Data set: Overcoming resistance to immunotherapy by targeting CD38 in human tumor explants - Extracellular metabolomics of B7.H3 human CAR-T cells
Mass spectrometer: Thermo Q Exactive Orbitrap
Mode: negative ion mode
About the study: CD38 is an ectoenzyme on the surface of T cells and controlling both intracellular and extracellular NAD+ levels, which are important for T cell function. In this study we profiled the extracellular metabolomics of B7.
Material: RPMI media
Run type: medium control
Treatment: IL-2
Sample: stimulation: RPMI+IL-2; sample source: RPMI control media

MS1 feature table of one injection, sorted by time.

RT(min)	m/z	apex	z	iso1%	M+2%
7.91	322.077	4.7e5	-	-	-
7.91	200.986	4.6e5	-	-	-
7.91	438.093	4.6e5	-	-	-
7.91	362.089	3.4e5	-	-	-
7.91	423.095	2.8e5	-	-	-
7.91	382.956	2.7e5	-	-	-
7.91	285.082	2.5e5	-	-	-
7.93	439.089	1.7e6	-	-	-
7.93	135.945	9.8e5	-	-	-
7.93	406.079	7.6e5	-	-	-
7.93	392.080	2.4e5	-	-	-
7.95	317.051	9.3e5	1	15	-
7.95	371.083	4.2e5	-	-	-
7.95	327.037	3.9e5	-	-	-
7.95	335.078	3.6e5	-	-	-
7.95	306.087	3.1e5	-	-	-
7.95	275.057	3.1e5	-	-	-
7.95	367.183	2.4e5	-	-	-
7.97	278.981	2.1e6	-	-	-
7.97	162.040	1.8e6	-	-	-
7.97	149.045	1.6e6	-	-	-
7.97	116.928	1.3e6	-	-	-
7.97	364.069	1.1e6	1	32	-
7.97	377.088	7.7e5	-	-	-
7.97	137.940	4.2e5	-	-	-
7.97	365.089	4.0e5	-	-	-
7.97	395.083	4.0e5	-	-	-
7.97	447.094	3.5e5	-	-	-
7.97	657.150	3.3e5	-	-	-
7.97	656.154	3.0e5	-	-	-
7.97	215.067	2.9e5	-	-	-
7.97	186.045	2.7e5	-	-	-
7.97	367.293	2.6e5	-	-	-
7.97	290.051	2.5e5	-	-	-
7.97	453.105	2.4e5	-	-	-
7.99	468.103	2.6e6	-	-	-
7.99	282.033	2.5e6	-	-	-
7.99	556.158	1.8e6	1	30	-
7.99	135.045	1.6e6	1	10	-
7.99	337.094	1.6e6	1	15	-
7.99	153.016	1.4e6	-	-	-
7.99	277.073	1.3e6	-	-	-
7.99	95.980	1.3e6	-	-	-
7.99	547.167	1.2e6	1	25	-
7.99	463.092	1.1e6	-	-	-
7.99	470.082	9.9e5	-	-	-
7.99	397.079	7.6e5	-	-	-
7.99	115.020	5.4e5	-	-	-
7.99	411.094	5.0e5	-	-	-
7.99	363.073	5.0e5	-	-	-
7.99	425.110	4.1e5	-	-	-
7.99	86.024	3.9e5	-	-	-
7.99	395.099	3.6e5	-	-	-
7.99	375.091	3.5e5	-	-	-
7.99	405.066	3.1e5	-	-	-
7.99	659.129	3.1e5	-	-	-
7.99	231.062	2.9e5	-	-	-
7.99	393.102	2.8e5	-	-	-
7.99	491.084	2.8e5	-	-	-
7.99	409.079	2.7e5	-	-	-
7.99	422.111	2.7e5	-	-	-
7.99	143.071	2.4e5	-	-	-
8.01	215.032	2.4e6	1	8	35
8.01	307.083	1.4e6	-	-	-
8.01	403.060	1.1e6	-	-	-
8.01	350.089	8.1e5	-	-	-
8.01	83.014	6.5e5	-	-	-
8.01	206.030	5.9e5	-	-	-
8.01	234.061	5.5e5	-	-	-
8.01	320.079	5.3e5	-	-	-
8.01	553.160	5.2e5	-	-	-
8.01	189.051	4.5e5	-	-	-
8.01	336.098	4.0e5	-	-	-
8.01	110.024	3.8e5	-	-	-
8.01	158.061	3.4e5	-	-	-
8.01	288.052	3.1e5	-	-	-
8.01	122.975	2.9e5	-	-	-
8.01	531.127	2.7e5	-	-	-
8.01	342.104	2.7e5	-	-	-
8.01	417.187	2.4e5	-	-	-
8.03	378.072	1.7e6	-	-	-
8.03	76.970	1.6e6	-	-	-
8.03	293.051	1.4e6	-	-	-
8.03	380.072	8.4e5	-	-	-
8.03	359.119	5.1e5	-	-	-
8.03	319.067	4.5e5	-	-	-
8.03	444.085	4.1e5	-	-	-
8.03	496.054	3.2e5	-	-	-
8.03	546.170	3.2e5	-	-	-
8.03	616.086	3.1e5	-	-	-
8.03	245.999	3.0e5	-	-	-
8.04	394.079	2.6e6	-	-	-
8.04	471.078	2.4e6	1	18	-
8.04	359.042	1.9e6	-	-	-
8.04	131.035	1.7e6	-	-	-
8.04	205.052	1.3e6	-	-	-
8.04	151.996	1.1e6	-	-	-
8.04	165.040	1.1e6	-	-	-
8.04	445.082	1.0e6	-	-	-
8.04	308.098	9.5e5	-	-	-
8.04	96.977	8.7e5	-	-	-
8.04	347.078	8.3e5	-	-	-
8.04	187.041	8.0e5	-	-	-
8.04	511.110	7.8e5	-	-	-
8.04	393.083	7.5e5	-	-	-
8.04	242.051	6.5e5	-	-	-
8.04	358.045	5.9e5	-	-	-
8.04	353.156	5.9e5	-	-	-
8.04	580.130	4.8e5	-	-	-
8.04	377.072	4.8e5	-	-	-
8.04	91.778	4.6e5	-	-	-
8.04	172.025	4.5e5	-	-	-
8.04	205.035	4.4e5	-	-	-
8.04	510.129	4.3e5	-	-	-
8.04	148.991	4.3e5	-	-	-
8.04	289.960	4.1e5	-	-	-
8.04	315.092	3.8e5	-	-	-
8.04	269.087	3.3e5	-	-	-
8.04	462.095	3.1e5	-	-	-
8.04	276.077	3.1e5	-	-	-
8.04	204.056	3.1e5	-	-	-
8.04	102.019	3.0e5	-	-	-
8.04	279.982	2.8e5	-	-	-
8.04	223.045	2.8e5	-	-	-
8.04	395.063	2.7e5	-	-	-
8.04	203.019	2.7e5	-	-	-
8.04	743.206	2.4e5	-	-	-
8.04	427.072	2.4e5	-	-	-
8.06	352.105	2.4e6	1	13	-
8.06	85.029	1.6e6	-	-	-
8.06	367.124	1.3e6	-	-	-
8.06	262.056	1.1e6	-	-	-
8.06	351.057	7.7e5	-	-	-
8.06	103.999	7.2e5	-	-	-
8.06	95.014	6.1e5	-	-	-
8.06	277.085	5.2e5	-	-	-
8.06	146.082	4.2e5	-	-	-
8.06	159.029	4.2e5	-	-	-
8.06	284.039	3.6e5	-	-	-
8.06	366.128	3.2e5	-	-	-
8.06	72.993	3.2e5	-	-	-
8.06	757.204	3.1e5	-	-	-
8.06	294.082	2.6e5	-	-	-
8.06	404.063	2.4e5	-	-	-
8.08	511.128	5.6e5	-	-	-
8.08	97.029	4.4e5	-	-	-
8.08	115.040	3.6e5	-	-	-
8.08	283.068	3.2e5	-	-	-
8.08	382.062	3.0e5	-	-	-
8.08	305.000	2.8e5	-	-	-
8.08	87.045	2.4e5	-	-	-
8.10	125.024	1.6e6	-	-	-
8.10	351.109	7.1e5	-	-	-
8.10	170.045	6.9e5	-	-	-
8.10	129.008	6.8e5	-	-	-
8.10	366.072	5.6e5	-	-	-
8.10	481.099	4.6e5	-	-	-
8.10	548.058	4.4e5	-	-	-
8.10	405.083	4.0e5	-	-	-
8.10	164.056	3.9e5	-	-	-
8.10	88.988	3.3e5	-	-	-
8.10	368.072	2.8e5	-	-	-
8.10	99.045	2.7e5	-	-	-
8.10	348.098	2.7e5	-	-	-
8.12	102.056	1.9e6	-	-	-
8.12	349.094	1.1e6	-	-	-
8.12	141.019	9.5e5	-	-	-
8.12	450.104	8.3e5	-	-	-
8.12	126.999	4.0e5	-	-	-
8.12	331.083	2.5e5	-	-	-
8.12	149.994	2.5e5	-	-	-
8.14	492.103	1.3e6	-	-	-
8.14	360.062	7.3e5	-	-	-
8.14	321.063	4.1e5	-	-	-
8.14	295.079	3.8e5	-	-	-
8.14	499.141	3.5e5	-	-	-
8.14	597.074	2.6e5	-	-	-
8.14	100.040	2.4e5	-	-	-
8.16	142.998	1.4e6	-	-	-
8.16	225.040	4.1e5	-	-	-
8.16	496.147	3.4e5	-	-	-
8.16	495.104	2.8e5	-	-	-
8.16	123.008	2.4e5	-	-	-
8.16	333.063	2.4e5	-	-	-
8.18	80.012	2.6e5	-	-	-
8.20	343.088	7.7e5	-	-	-
8.20	539.122	4.7e5	-	-	-
8.22	409.025	1.9e6	1	19	-
8.22	349.058	1.4e6	-	-	-
8.22	330.051	8.0e5	-	-	-
8.22	478.136	6.7e5	-	-	-
8.22	309.021	5.6e5	-	-	-
8.22	172.001	5.1e5	-	-	-
8.22	336.074	4.9e5	-	-	-
8.22	408.028	4.5e5	-	-	-
8.22	447.061	4.2e5	-	-	-
8.22	455.046	3.9e5	-	-	-
8.22	190.072	3.3e5	-	-	-
8.22	204.998	3.3e5	-	-	-
8.22	348.062	3.0e5	-	-	-
